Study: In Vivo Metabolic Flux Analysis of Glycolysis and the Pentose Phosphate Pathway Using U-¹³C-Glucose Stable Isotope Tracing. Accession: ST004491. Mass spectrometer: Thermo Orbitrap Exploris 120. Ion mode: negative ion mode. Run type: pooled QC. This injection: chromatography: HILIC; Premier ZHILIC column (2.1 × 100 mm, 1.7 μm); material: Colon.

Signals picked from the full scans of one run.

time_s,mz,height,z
267,104.0297,3.9e4,-
267,103.0175,3.4e4,-
267,87.0563,1.9e4,-
267,134.8946,1.6e5,-
268,80.0015,2.5e5,-
268,84.9906,1.8e5,-
268,104.0398,6.7e4,-
268,144.0279,3.2e4,-
268,125.0431,3.0e4,-
268,76.0290,2.1e4,-
268,111.0087,1.0e5,-
268,101.0244,1.0e5,-
268,104.0307,6.7e4,-
268,98.9490,6.7e4,-
268,100.9336,6.5e4,-
268,115.9207,5.6e4,-
268,135.8948,4.5e4,-
268,122.0723,2.4e4,-
269,136.8916,1.4e5,-
269,104.0129,1.4e5,-
269,104.0406,4.4e4,-
269,132.9002,2.2e4,-
269,101.0244,1.2e5,-
269,130.0227,2.1e4,-
270,84.9907,1.4e5,-
270,98.9490,7.9e4,-
270,99.9257,5.9e4,-
270,146.9659,2.1e5,-
270,96.9696,9.8e4,-
271,105.0193,4.4e4,-
271,100.9461,2.7e4,-
272,117.9287,2.1e5,-
272,84.9906,2.1e5,-
272,109.0156,1.4e5,1
272,97.0295,8.6e4,-
272,102.0196,4.6e4,-
272,80.9651,2.1e4,-
272,112.0405,1.9e4,-
273,70.0298,1.2e5,-
273,109.0408,1.1e5,-
273,103.0037,8.6e4,-
273,98.0611,6.9e4,-
273,105.0193,6.3e4,-
273,122.0346,5.4e4,-
273,139.0071,3.4e4,-
273,131.0397,3.1e4,-
273,142.0510,2.9e4,-
273,82.0299,2.5e4,-
273,132.0305,2.3e4,-
273,136.9913,2.1e4,-
273,110.0249,2.0e4,-
273,118.0159,2.4e5,-
273,125.0244,2.1e5,-
273,146.0652,1.6e5,1
273,80.9168,1.3e5,-
273,79.9573,8.6e4,-
273,118.9269,7.5e4,-
273,113.0245,7.0e4,-
273,130.0510,7.0e4,-
273,132.0667,6.0e4,-
273,95.0139,5.7e4,-
273,107.0125,4.7e4,-
273,103.0176,4.0e4,-
273,146.0823,3.6e4,-
273,86.0247,3.0e4,-
273,146.0592,2.6e4,-
273,130.0283,2.3e4,-
273,146.0464,2.2e4,-
273,123.0087,1.9e4,-
273,121.0156,2.5e5,-
273,145.0268,2.1e5,-
273,119.0237,1.5e5,-
273,78.9189,1.3e5,-
273,126.0032,1.0e5,-
273,79.0176,1.0e5,-
273,114.9341,9.9e4,-
273,94.9806,8.7e4,-
273,86.0010,6.0e4,-
273,84.0455,3.1e4,-
273,100.0404,2.4e4,-
273,122.9757,1.9e4,-
274,84.9907,1.9e5,-
274,72.9931,1.7e5,-
274,119.0347,1.2e5,-
274,92.0128,1.1e5,1
274,108.0315,8.8e4,-
274,112.9993,8.2e4,-
274,130.9986,5.4e4,-
274,149.0454,3.6e4,-
274,134.0234,3.4e4,-
274,137.0353,2.7e4,-
274,142.0160,2.5e4,-
274,150.0421,1.9e4,-
274,134.8945,5.9e4,-
274,159.0299,3.5e4,-
274,76.0121,2.8e4,-
274,156.9445,2.1e4,-
276,84.9909,1.3e5,-
276,136.8916,8.9e4,-
276,126.0309,5.6e4,-
